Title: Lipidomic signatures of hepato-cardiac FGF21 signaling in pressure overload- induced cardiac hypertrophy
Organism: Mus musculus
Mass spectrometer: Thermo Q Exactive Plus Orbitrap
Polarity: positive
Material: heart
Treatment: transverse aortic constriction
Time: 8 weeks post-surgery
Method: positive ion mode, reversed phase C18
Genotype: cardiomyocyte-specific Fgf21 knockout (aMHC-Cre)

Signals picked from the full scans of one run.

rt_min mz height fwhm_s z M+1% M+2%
9.13 224.1869 4.4e5 13 - - -
9.16 340.3938 4.9e5 23 - - -
9.16 283.2015 4.8e5 13 - - -
9.16 212.1476 4.4e5 13 - - -
9.16 281.2222 4.3e5 11 - - -
9.19 197.2014 4.7e5 23 - - -
9.23 766.5368 8.7e5 8 - - -
9.23 790.6113 8.2e5 12 - - -
9.23 228.1786 6.5e5 67 - - -
9.23 245.1941 4.8e5 26 - - -
9.23 228.1497 4.5e5 17 - - -
9.26 285.3344 5.4e5 15 - - -
9.35 816.7204 9.6e5 59 - - -
9.39 526.2935 9.6e5 8 - - -
9.39 1098.9764 6.4e5 11 - - -
9.39 293.2447 5.5e5 19 - - -
9.39 800.7249 5.2e5 19 - - -
9.41 275.1866 5.1e5 36 - - -
9.41 320.2809 4.7e5 24 - - -
9.45 921.6705 7.5e5 9 - - -
9.45 185.1731 5.7e5 22 - - -
9.45 317.2336 5.2e5 40 - - -
9.48 321.2537 5.2e5 72 - - -
9.51 293.1859 5.0e5 47 - - -
9.54 340.3939 5.0e5 19 - - -
9.57 162.1121 5.8e5 24 - - -
9.57 185.2014 5.8e5 64 - - -
9.60 285.1809 5.6e5 30 - - -
9.64 291.2067 5.2e5 60 - - -
9.64 880.6216 4.5e5 13 - - -
9.67 676.5286 7.4e5 7 - - -
9.67 163.0868 5.1e5 47 - - -
9.67 236.1397 4.0e5 13 - - -
9.70 212.1476 4.3e5 26 - - -
9.73 557.3991 4.5e5 30 - - -
9.76 754.5762 8.5e5 9 - - -
9.79 162.1118 6.3e5 34 - - -
9.79 162.1028 4.1e5 13 - - -
9.82 863.6368 7.0e5 11 - - -
9.85 152.1436 5.7e5 51 - - -
